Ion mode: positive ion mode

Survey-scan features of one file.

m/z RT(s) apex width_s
187.136 1021 3.0e0 11
484.403 1021 2.0e0 11
143.967 1023 5.1e0 6
167.110 1023 5.1e0 7
610.196 1024 1.1e1 8
120.059 1024 4.1e0 5
103.102 1024 2.0e0 8
114.100 1025 3.0e0 8
144.988 1026 2.2e1 15
103.961 1026 1.4e1 9
103.082 1026 4.1e0 9
102.132 1027 1.6e1 8
149.937 1028 1.8e1 28
116.109 1031 3.0e0 7
256.305 1032 3.0e0 14
102.129 1033 1.7e1 35
243.889 1033 5.1e0 7
103.958 1034 1.6e1 8
171.154 1034 1.1e1 14
105.959 1034 8.1e0 10
228.200 1034 8.1e0 11
100.511 1034 4.1e0 10
539.174 1036 2.0e0 7
103.092 1037 8.0e0 7
103.962 1038 1.8e1 8
136.030 1038 5.1e0 11
338.350 1039 1.1e1 14
236.974 1040 1.1e1 10
124.088 1044 5.1e0 12
149.937 1046 1.3e1 15
182.201 1047 3.0e0 5
236.975 1048 1.0e1 15
103.958 1048 9.1e0 6
103.096 1048 5.1e0 10
142.108 1048 3.0e0 13
195.124 1049 7.1e0 4
146.986 1050 1.1e1 7
686.219 1051 7.1e0 11
482.394 1052 2.0e0 10
144.990 1053 1.2e1 6
112.092 1055 2.8e1 12
112.088 1056 2.8e1 8
111.094 1056 7.1e0 11
144.980 1056 6.0e0 7
141.065 1056 4.1e0 10
396.341 1056 3.0e0 6
108.085 1057 8.1e0 6
106.909 1057 4.1e0 9
130.166 1057 3.0e0 6
123.098 1057 2.0e0 7
108.081 1058 7.1e0 11
114.096 1058 4.1e0 10
146.990 1058 4.1e0 6
173.088 1060 6.8e0 4
199.188 1060 5.1e0 6
663.494 1060 3.0e0 6
357.275 1061 1.6e1 11
120.062 1061 1.0e1 13
537.175 1061 6.1e0 9
443.356 1062 1.1e1 6
236.967 1064 2.1e1 8
114.096 1064 4.1e0 10
514.891 1066 2.0e1 5
111.525 1069 3.1e1 4
119.963 1071 2.9e1 8
108.522 1072 1.5e1 5
238.902 1072 1.4e1 6
110.958 1074 1.8e1 11
425.802 1074 1.7e1 7
241.891 1075 2.8e1 10
213.896 1075 2.0e1 8
250.868 1075 2.0e1 6
187.928 1075 1.1e1 8
365.804 1076 3.1e1 10
318.809 1076 3.0e1 5
204.973 1076 3.0e1 7
244.882 1076 2.1e1 11
127.462 1076 1.8e1 7
357.301 1076 1.4e1 6
208.425 1076 1.1e1 12
131.979 1077 2.4e1 8
570.700 1077 1.8e1 7
640.618 1078 2.0e1 9
488.714 1078 1.6e1 16
512.840 1079 3.1e1 12
448.780 1079 2.9e1 8
477.704 1079 2.3e1 10
452.777 1079 2.2e1 7
641.617 1079 1.6e1 6
494.701 1079 1.5e1 5
527.688 1079 1.3e1 9
767.540 1079 1.0e1 7
447.777 1080 2.7e1 5
519.689 1080 2.6e1 12
640.632 1080 2.5e1 14
482.705 1080 2.5e1 8
437.764 1080 2.4e1 10
623.622 1080 1.0e1 5
788.512 1081 1.4e1 10
242.895 1081 1.3e1 9
